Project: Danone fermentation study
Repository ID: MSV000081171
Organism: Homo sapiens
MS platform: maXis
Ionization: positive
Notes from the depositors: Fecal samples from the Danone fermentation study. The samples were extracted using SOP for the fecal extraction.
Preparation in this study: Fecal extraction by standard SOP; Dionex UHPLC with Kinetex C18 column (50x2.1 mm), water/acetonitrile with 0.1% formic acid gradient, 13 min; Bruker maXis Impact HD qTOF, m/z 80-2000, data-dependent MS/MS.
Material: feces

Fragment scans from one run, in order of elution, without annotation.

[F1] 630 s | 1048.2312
87.0450   5
115.0736   1
233.1738   1
319.2103   2
447.2935   2
621.4105   2
622.4241   2
680.4698   2
706.1520   3
737.4999   2
911.6334   2
969.6797   2
1023.6940   4
1044.2257   4
1044.7290   9
1045.2548   12
1045.7527   11
1046.0316   1
1046.2522   9
1046.5774   2
1046.7051   47
1048.2299   100

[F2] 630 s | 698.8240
81.0314   71
87.0420   64
117.0906   100
175.1365   65
215.1492   40
229.1439   38
233.1783   38
302.2072   33
305.8797   35
371.2415   33
389.2507   41
438.2878   46
438.7900   37
447.2980   54
467.3083   64
496.3312   47
505.3411   48
559.5260   41
621.4185   37
679.4514   51
696.4763   57
696.8122   33

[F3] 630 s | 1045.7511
87.0440   54
117.0927   11
203.1305   15
233.1762   13
256.1713   11
389.2455   13
447.2973   16
679.4608   12
680.4684   12
795.5625   21
853.5704   19
911.6266   30
939.6168   11
970.6940   11
1023.6818   16
1024.1995   16
1028.7694   11
1036.7495   14
1042.7758   22
1043.2634   11
1044.2222   96
1045.7466   100

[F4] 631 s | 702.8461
81.0299   61
87.0436   80
99.0797   65
117.0905   100
233.1744   46
247.8329   56
267.1776   98
273.1860   44
286.8621   43
305.8738   55
365.1356   74
438.2898   53
447.2933   61
467.3064   50
496.3322   57
505.3327   55
525.3519   52
525.8483   43
563.3783   62
621.4120   51
679.4641   80
699.4852   80

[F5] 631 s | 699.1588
81.0308   88
87.0429   74
117.0903   92
157.1202   43
186.1250   54
233.1748   44
267.1813   46
305.8711   73
325.2238   50
331.2310   42
380.2470   50
389.2527   92
409.2750   45
438.2936   52
447.2906   52
496.3307   65
505.3317   100
559.5169   48
563.3781   44
583.3990   43
621.4293   41
679.4607   47

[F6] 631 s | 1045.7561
87.0437   25
88.0489   10
117.0909   9
175.1371   10
447.2825   9
563.3782   13
621.4092   11
677.4463   9
679.4581   26
737.5159   12
795.5453   21
796.5513   11
853.5820   22
969.6766   17
1023.6948   14
1024.2083   10
1027.7037   11
1041.7643   10
1042.2428   14
1043.2927   26
1044.2319   55
1045.7521   100

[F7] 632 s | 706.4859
87.0424   2
117.0901   3
175.1344   2
215.1463   2
267.1810   3
305.8733   2
331.2233   2
365.1369   6
389.2535   2
409.2707   2
438.2906   2
447.2931   3
467.3078   2
505.3330   3
525.3507   2
621.4133   2
679.4601   2
698.8246   2
704.1522   2
704.4999   8
704.8347   9
706.4860   100

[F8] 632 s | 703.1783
87.0438   46
99.0802   56
117.0908   62
175.1325   46
247.8307   62
267.1786   62
273.1916   45
325.2175   51
365.1355   69
389.2523   60
409.2701   53
438.2922   63
438.7920   45
447.2968   65
467.3087   57
496.3347   59
505.3354   79
525.3502   62
563.3737   48
621.4192   100
679.4603   61
699.4931   61

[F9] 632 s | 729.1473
101.0694   6
146.0927   4
331.2072   5
337.1047   5
661.0303   5
685.3395   5
685.4359   100
686.4375   43
687.4119   5
687.4523   9
705.4695   5
706.1497   54
706.4861   50
706.8157   48
707.0749   6
707.1677   17
707.4752   8
722.7865   4
725.4949   11
725.8267   17
726.1447   7
727.4764   47

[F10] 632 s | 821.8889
87.0450   11
139.0734   5
226.9489   7
371.2415   8
475.2865   6
612.8724   5
706.4805   9
802.8907   13
803.0275   6
803.2198   20
803.2703   7
803.5597   10
803.6207   6
803.8911   12
804.2333   8
818.9315   8
819.2242   5
819.6327   6
819.9042   15
820.1473   7
820.2419   30
821.8881   100

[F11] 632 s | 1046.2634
87.0442   28
175.1430   13
505.3366   20
561.3474   15
563.3764   18
622.4262   20
677.4542   16
679.4594   28
680.4573   19
706.1465   17
706.4908   25
737.4990   16
795.5412   36
853.5754   20
911.6373   29
953.2445   14
969.6999   13
1024.1884   16
1025.2131   16
1044.2240   45
1044.7300   100
1046.2612   67

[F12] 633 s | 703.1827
81.0318   61
87.0441   74
117.0903   100
157.1226   74
175.1325   77
267.1790   61
305.8716   77
306.2027   56
365.1361   94
380.2488   60
389.2538   59
438.2869   93
438.7890   72
447.2935   74
467.3064   95
496.3309   78
505.3265   60
525.3493   77
563.3760   75
679.4576   89
699.4792   94
699.9736   60

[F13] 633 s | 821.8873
87.0438   16
184.8922   6
185.0818   6
186.1164   6
333.7324   5
387.2348   6
437.2869   7
706.1550   7
706.4072   7
720.1257   6
749.7839   8
785.5255   7
787.0280   7
802.8888   19
803.2292   25
803.5565   8
803.9269   6
812.0696   6
818.5707   7
819.8929   38
820.2355   34
821.8876   100

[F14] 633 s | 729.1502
158.9715   6
685.4404   100
686.4411   74
687.4446   19
705.8036   7
706.1516   87
706.4766   57
706.6710   6
706.8235   58
707.0977   7
707.1534   17
707.4918   14
725.1520   7
725.1882   6
725.4957   37
725.7457   7
725.8297   11
726.1236   9
726.1666   7
726.4984   15
726.8111   9
727.4761   63

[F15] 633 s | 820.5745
81.0310   38
87.0445   33
101.0992   17
322.2288   17
371.2433   19
394.2486   20
533.3328   21
621.3839   17
706.1654   34
706.4898   30
706.8184   24
784.4772   19
786.8616   20
802.8927   45
803.2177   19
803.5536   30
806.5541   18
816.5861   40
816.9222   21
817.0577   20
818.5683   44
820.5645   100

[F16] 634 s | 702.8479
99.0804   55
117.0920   75
157.1207   73
175.1340   58
186.1253   89
215.1450   59
233.1752   63
247.8290   82
267.1773   81
325.2207   69
389.2490   75
409.2641   80
438.2900   96
447.2906   100
467.3089   87
467.8077   73
496.3271   64
505.3357   61
621.4174   54
679.4510   59
698.8166   57
699.4804   75

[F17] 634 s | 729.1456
87.0444   12
365.1424   6
685.3438   6
685.4301   62
686.3781   8
686.4343   47
691.8792   5
705.4589   10
706.1472   66
706.2794   5
706.4817   100
706.8182   57
707.1503   32
707.4896   24
707.8319   8
725.1415   10
725.4911   16
725.8211   42
726.1391   13
726.4969   6
726.8392   7
727.4737   46

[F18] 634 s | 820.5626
87.0452   45
176.1387   31
365.1339   30
389.2701   33
418.4796   29
538.3650   27
609.0541   28
685.4445   34
706.4785   34
706.8143   43
707.4731   32
740.9387   32
751.5977   29
761.6584   31
786.5226   44
799.0471   31
802.8868   46
803.2316   37
817.0491   51
817.5883   59
818.5826   53
818.9227   100

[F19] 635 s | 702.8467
99.0808   64
117.0896   100
175.1329   59
186.1233   52
233.1740   49
247.8289   53
267.1781   62
305.8688   57
306.2057   52
325.2184   69
389.2451   47
409.2600   48
438.2885   69
438.7902   54
447.2905   72
467.3077   49
467.8069   63
505.3279   51
525.3419   59
621.4185   75
679.4590   86
699.4693   67

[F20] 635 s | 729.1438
87.0442   14
158.9645   6
200.1201   7
337.0989   5
685.4296   75
686.4396   54
687.4421   9
704.9370   6
705.4673   7
706.0768   7
706.1476   80
706.4783   100
706.8154   66
707.1503   24
707.4955   16
725.1594   15
725.4917   27
725.8147   40
726.1567   18
726.4767   14
726.7230   6
727.4663   60

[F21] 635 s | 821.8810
87.0430   28
117.0921   7
157.1220   6
261.1658   6
305.2010   11
508.3520   7
534.3683   5
706.1480   11
706.4881   14
787.1977   9
802.8832   24
803.1863   8
803.2677   8
803.5473   10
818.2145   6
818.9153   6
819.5390   10
819.5964   6
819.8922   26
820.2290   50
820.3494   6
821.8757   100

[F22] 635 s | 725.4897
87.0437   9
101.0970   8
117.0943   6
200.1234   7
203.1255   10
233.1793   9
287.1825   8
315.1931   7
664.4128   6
684.0495   6
685.4342   97
686.4354   32
687.4395   11
706.1501   67
706.4857   81
706.8174   51
707.1516   12
723.1569   29
723.4991   12
723.5854   8
723.8281   9
725.4875   100

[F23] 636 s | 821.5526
87.0430   27
139.0741   8
322.8383   10
337.1053   12
544.3642   9
706.1517   16
707.4879   10
719.4445   8
737.4902   8
749.4948   10
753.4818   10
757.5157   11
786.8575   11
802.2200   9
802.8866   23
803.1905   20
803.7938   9
815.5716   11
818.5749   25
819.5787   10
819.9127   18
821.5458   100

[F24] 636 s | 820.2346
87.0474   38
115.0767   33
203.1275   45
287.6925   29
305.1962   31
337.1078   32
526.8619   29
786.5251   42
803.2126   54
803.5540   29
806.5721   28
815.5886   27
815.9793   35
816.0560   100
816.5558   98
816.6948   49
817.0286   38
817.2833   34
817.5620   53
818.2455   55
818.5804   90
820.2326   95

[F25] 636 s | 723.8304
87.0443   25
186.1241   14
215.1412   12
337.0978   13
375.2458   13
409.2738   14
495.2841   9
519.2638   13
563.3888   9
584.4138   16
682.4440   10
685.4300   100
686.4397   43
705.4739   10
706.1406   61
706.4751   30
706.8130   29
707.1451   11
720.7814   9
721.5065   21
723.8351   35

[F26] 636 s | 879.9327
81.0300   24
87.0419   20
101.0936   14
157.1266   14
173.1170   14
337.1080   15
417.2467   21
706.1384   26
750.8854   14
769.1687   14
821.8776   16
822.5262   22
826.4418   15
844.0443   14
860.9497   21
861.2642   20
864.5770   15
876.2115   14
876.6268   23
877.9448   43
878.2680   52
879.9251   100

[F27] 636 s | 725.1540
87.0444   24
99.0798   6
229.1368   6
233.1712   5
337.1075   6
663.4524   6
685.3380   5
685.4323   79
686.4375   25
687.4493   9
706.1563   44
706.4866   57
706.8206   19
707.1567   13
707.8179   5
721.5104   7
721.8368   5
722.1874   6
722.4732   7
723.1660   25
723.5020   26
725.1580   100

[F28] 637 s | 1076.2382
140.0693   7
200.1157   5
284.1602   6
333.0061   6
562.2736   5
617.4033   5
706.4827   5
769.1475   5
867.5657   6
918.9166   7
976.6845   6
1047.2153   7
1047.7297   25
1047.9675   6
1048.2482   10
1048.7438   9
1052.7340   9
1073.2677   17
1073.7455   24
1074.2698   22
1074.4105   8
1076.2318   100

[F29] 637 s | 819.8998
81.0319   44
87.0402   45
203.1313   82
233.1769   42
306.8990   45
447.3134   37
460.3163   41
509.3322   53
626.4031   44
672.8627   39
706.1595   70
706.4838   83
729.5280   37
742.5228   57
802.8819   90
815.6639   49
816.0602   100
816.5461   71
816.5975   47
817.0510   91
818.2484   84
819.9079   92

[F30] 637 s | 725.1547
87.0449   14
101.0973   4
115.0747   3
157.1259   3
200.1227   3
305.8759   5
318.2279   3
337.1015   6
685.4407   41
686.4464   21
706.1507   39
706.4865   32
706.8190   25
707.1509   6
707.1862   5
707.4893   5
709.4742   7
722.5063   5
723.0069   4
723.1711   18
723.5059   19
725.1545   100

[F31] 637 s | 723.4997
87.0427   39
117.0893   13
157.1301   10
229.1346   15
412.2608   10
457.2819   13
685.4383   100
686.4429   45
706.1537   29
706.4785   19
706.8170   22
718.5052   11
719.4886   11
719.6105   11
720.4465   17
721.4997   36
723.5103   39

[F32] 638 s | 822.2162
81.0292   11
87.0426   11
159.1327   5
214.1439   5
233.1746   5
285.2122   5
690.1639   6
706.8267   5
775.5036   6
785.5153   14
802.8825   10
803.2227   20
803.5521   9
806.8867   10
818.5846   6
819.0611   5
819.2625   8
819.9047   28
820.2379   31
820.5662   47
820.7111   9
822.2186   100

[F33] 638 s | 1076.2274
81.0263   6
87.0467   4
117.0961   4
175.1324   6
319.2345   6
343.2252   4
422.8761   4
725.4796   4
803.2179   5
912.6172   5
988.6823   5
1047.7269   24
1048.2294   12
1048.7366   9
1049.2499   4
1053.7196   4
1073.0172   4
1073.1730   4
1073.2458   14
1073.7562   15
1074.2479   12
1076.2236   100

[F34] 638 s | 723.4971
87.0438   53
145.0853   13
157.1197   18
215.1551   12
233.1827   18
312.7077   13
399.2361   13
553.3788   14
633.6368   13
685.4370   100
686.4363   27
706.1559   38
706.4664   21
706.8176   18
721.2477   13
721.4503   15
721.5040   47
721.8331   16
723.4893   46

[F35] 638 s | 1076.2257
175.1311   6
203.1269   11
226.9548   11
320.8450   5
338.1098   6
533.4091   5
881.5753   5
919.1137   5
990.1612   6
1047.7135   9
1047.7557   6
1048.2207   8
1048.7550   7
1049.2216   6
1053.2201   9
1053.7238   5
1054.2618   6
1073.2485   14
1073.7484   29
1073.9760   5
1074.2341   8
1076.2324   100

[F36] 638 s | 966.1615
87.0423   11
131.0022   6
399.2560   6
415.1825   6
487.4018   6
648.9282   9
706.8481   7
724.8372   9
801.0059   7
827.1772   7
879.1118   7
881.5320   6
902.0629   6
921.6041   17
942.6763   11
961.4178   6
961.6641   15
962.6552   12
963.1655   30
963.6822   49
964.1867   26
966.1539   100

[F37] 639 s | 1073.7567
87.0432   100
279.1465   21
301.1616   39
341.1958   27
353.8090   35
393.2494   39
442.0167   31
473.2600   21
730.8624   23
821.5463   26
840.5750   22
879.6426   28
904.9908   23
935.2145   26
989.1004   22
1001.1305   31
1024.1981   28
1052.7130   55
1060.8175   31
1066.8486   26
1069.1631   23
1073.7644   87

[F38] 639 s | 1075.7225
87.0422   9
255.1589   3
487.3366   3
706.4826   5
900.4750   3
912.6143   3
1010.2349   3
1047.7219   6
1048.2413   7
1048.4380   3
1052.7257   5
1053.2200   4
1053.7397   3
1071.2610   3
1071.7515   4
1072.2474   3
1072.9984   3
1073.0930   3
1073.1508   3
1073.2430   20
1073.7466   31
1075.7229   100

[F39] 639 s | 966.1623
157.1210   8
255.1577   8
322.7249   7
506.9621   7
705.4672   7
706.6398   8
725.4752   10
803.8868   7
841.9059   7
872.6132   7
882.0200   7
919.2681   8
942.7004   11
961.6554   9
961.7640   8
962.1763   8
962.6517   9
963.1686   25
963.7049   24
964.1875   18
964.6367   7
966.1609   100

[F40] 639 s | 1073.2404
87.0443   68
117.0889   27
200.1240   43
203.1292   47
268.9594   34
298.9757   28
316.6928   26
515.3245   23
861.2917   26
888.9788   23
973.0993   25
1031.0830   25
1048.7374   39
1052.7385   33
1053.2179   36
1053.5944   38
1053.7340   26
1054.1978   49
1069.6210   42
1069.7206   30
1071.2385   30
1073.2461   100

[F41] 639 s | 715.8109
87.0426   17
99.0839   9
157.1009   10
215.1419   11
247.8320   18
291.2232   21
296.1874   11
438.2915   10
451.2724   10
453.1959   11
482.2988   10
510.3225   10
623.4291   12
680.5306   9
711.8022   13
712.4764   25
712.8131   11
712.9665   12
713.4116   10
713.4948   27
713.8357   17
715.8113   100

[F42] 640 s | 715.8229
87.0431   22
117.0932   22
200.1220   27
224.1734   12
226.9514   17
227.8179   15
244.1666   19
247.1648   11
247.8294   12
276.8323   12
337.1090   19
387.2401   11
505.3175   17
547.3394   12
611.3902   15
695.4767   12
711.8121   16
712.9816   13
713.4643   31
713.8281   21
714.1663   24
715.8168   100

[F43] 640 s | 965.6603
87.0442   21
298.8735   12
372.2214   10
385.1150   11
701.1672   11
708.4755   10
711.4904   15
774.8513   17
796.8107   11
914.4135   10
922.6305   13
943.1433   11
943.6814   24
961.1468   25
961.6704   12
962.1663   16
962.6601   21
962.7289   18
963.1066   18
963.1931   49
963.6782   26
965.6540   100

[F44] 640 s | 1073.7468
81.0328   20
87.0456   54
175.1357   19
200.1211   20
407.2991   15
524.1009   18
678.1537   16
706.4825   15
786.0350   12
846.1191   15
857.0801   14
1006.9290   18
1024.1952   23
1048.2227   20
1052.7208   35
1053.2091   24
1053.7190   21
1069.1895   14
1069.6810   15
1071.2742   21
1071.7551   23
1073.7457   100

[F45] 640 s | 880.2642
97.0672   11
109.1013   17
236.1368   13
239.1396   12
316.7098   12
485.6711   16
706.4882   25
821.5429   18
822.2316   17
860.9367   20
861.2648   23
861.9404   14
864.2513   35
876.6303   17
877.6506   16
877.8982   13
877.9501   27
878.2790   46
878.5439   14
878.6043   26
878.6993   13
880.2724   100

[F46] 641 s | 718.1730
87.0445   50
101.0929   13
200.1225   28
215.1400   19
247.1640   16
283.2630   14
337.1043   34
371.2460   15
381.9525   14
396.9132   13
429.2907   19
468.3270   13
505.3445   11
515.8522   12
546.4037   12
554.8734   16
701.9784   17
715.4838   79
715.8229   100
716.1574   74
716.4894   34
716.5527   14

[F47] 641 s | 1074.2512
87.0445   100
107.0208   26
156.9777   21
203.1305   41
226.9483   26
261.1693   26
273.1762   25
333.0155   23
533.3274   30
666.4243   21
699.4131   23
706.4792   22
880.5950   26
1027.7329   28
1052.7090   38
1053.2219   77
1053.6875   26
1053.7441   33
1054.0493   28
1070.7932   23
1072.6417   25
1074.2607   82

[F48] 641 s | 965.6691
296.0179   11
337.1059   11
532.4030   10
540.9683   8
662.9415   9
800.5641   9
804.6651   8
875.6975   11
894.9949   8
921.6133   17
930.6381   11
931.1481   11
939.6290   8
944.1581   9
952.0315   8
957.4687   8
961.1734   16
961.6663   16
962.6712   16
963.1837   27
963.6810   18
965.6609   100

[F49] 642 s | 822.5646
87.0454   28
101.0941   12
117.0907   23
229.1431   10
273.1913   10
325.2197   14
337.1189   11
706.4860   11
713.4727   12
802.8906   18
803.2253   13
803.5435   19
818.5873   20
819.2485   11
819.5749   14
819.9010   68
820.2382   76
820.4805   13
820.5589   75
820.8554   13
820.9069   42
822.5623   100

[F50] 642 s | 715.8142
81.0321   47
87.0450   83
99.0841   61
117.0896   47
157.1250   53
175.1340   75
229.1434   47
305.8729   49
337.1129   54
345.2267   46
409.2712   44
467.8126   51
495.3227   46
521.8636   45
546.9970   44
621.4097   100
648.4604   42
650.4189   74
712.1557   74
712.4705   83
713.8326   85
714.1693   65

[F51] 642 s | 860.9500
99.0810   41
101.0699   43
117.0895   76
363.9237   49
371.2389   42
429.2834   37
447.2890   40
467.3069   41
467.8033   54
549.4223   48
559.5250   54
583.4090   36
737.5074   45
796.5291   36
803.2323   75
803.5652   46
803.9037   45
853.6036   43
854.2715   39
857.7100   35
859.0535   45
859.2869   100

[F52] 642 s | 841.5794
87.0454   96
117.0964   37
217.0485   33
217.1178   52
226.9632   48
483.2007   32
575.2899   29
622.3111   29
649.0918   35
695.4836   32
706.6298   47
757.9720   38
786.5739   33
820.5649   38
821.0517   75
821.8866   46
822.9323   37
837.5422   41
838.6320   30
839.5834   53
839.6607   100
841.5865   83

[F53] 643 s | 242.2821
85.1002   11
87.9762   2
155.1075   3
182.9880   3
201.0130   3
242.2844   100

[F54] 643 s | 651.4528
337.0386   4
337.1052   100
337.1877   2
338.1123   13
365.1413   4
647.9400   2
648.4335   10
648.7781   5
649.1033   5
649.4336   6
649.7761   5

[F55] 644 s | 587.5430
120.9858   3
226.9640   4
242.8416   3
244.1495   2
252.9697   3
284.9127   3
340.9716   3
349.1982   4
354.9656   3
383.1847   4
430.2814   3
438.2577   2
445.8265   4
504.9977   2
574.3743   3
583.9295   6
584.4070   3
584.5179   3
585.4344   5
585.4866   4
585.5407   3
587.5502   100

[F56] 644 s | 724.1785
81.0321   38
87.0429   42
99.0801   31
117.0909   26
186.1263   34
215.1479   19
229.1437   20
286.8600   25
438.2860   25
447.2910   19
487.3318   22
525.3579   21
679.4698   33
685.4357   100
686.4458   40
706.4797   17
721.5128   31
722.5186   19
724.1764   68

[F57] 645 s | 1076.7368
87.0444   13
117.0900   3
157.0869   4
276.9738   3
568.3762   3
621.4170   3
708.4618   4
737.5052   5
803.2367   3
952.6771   3
1052.7100   3
1052.7616   3
1053.2308   11
1053.7231   4
1054.2357   3
1070.4241   3
1073.2579   12
1073.7556   24
1074.1616   4
1074.2554   18
1074.7693   13
1076.7415   100

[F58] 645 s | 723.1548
81.0310   23
87.0444   100
117.0883   20
157.1235   17
229.1433   17
273.1896   18
305.8772   27
409.2661   19
447.2921   25
467.3130   15
496.3350   19
505.3289   21
621.4135   21
679.4530   16
685.4333   74
686.4475   25
709.8149   16
718.1703   16
718.5062   19

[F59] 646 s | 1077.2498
87.0420   5
557.3137   3
563.3798   3
649.4173   3
675.9728   4
707.4639   3
795.5515   5
853.5793   4
969.6619   3
986.6993   3
1052.7322   4
1073.2454   15
1073.7556   12
1074.2601   18
1074.7461   4
1074.7842   5
1075.2726   9
1075.3517   4
1075.3923   5
1075.6012   3
1075.7256   72
1077.2487   100

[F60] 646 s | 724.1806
81.0308   48
87.0448   64
99.0787   31
117.0919   50
157.1213   31
175.1321   56
233.1760   34
244.1650   30
267.1748   36
302.2133   29
306.2023   33
409.2758   28
429.2902   32
496.3306   35
505.3400   38
506.3429   34
525.3612   43
563.3732   31
621.4092   28
685.4340   97
686.4244   45
724.1765   100

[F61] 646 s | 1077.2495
261.1730   3
350.2283   3
630.5976   2
725.1584   3
737.4883   3
739.5365   4
853.5809   3
881.5836   3
1023.7039   4
1049.2192   3
1052.7207   3
1053.2310   4
1053.7258   5
1073.2249   4
1073.2726   6
1073.7585   12
1074.2726   14
1074.7819   11
1075.2709   4
1075.6508   5
1075.7251   59
1077.2510   100

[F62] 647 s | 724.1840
87.0438   49
175.1321   55
186.1262   26
229.1535   22
383.2574   21
438.2893   23
447.2913   39
505.3306   25
554.8755   27
563.3761   23
621.4122   33
679.4589   22
680.4689   24
685.4317   100
686.4424   29
721.5128   30
722.1970   30
722.5208   23
724.1776   79

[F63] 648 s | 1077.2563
87.0424   5
99.0833   3
101.0964   3
257.2087   2
337.1070   3
505.3239   2
563.3714   2
621.4199   2
677.4608   2
679.4567   4
680.4609   3
969.6696   5
1072.9802   3
1073.2639   6
1073.7671   6
1074.2572   13
1074.7721   10
1075.2697   6
1075.3458   3
1075.6111   4
1075.7347   39
1077.2526   100
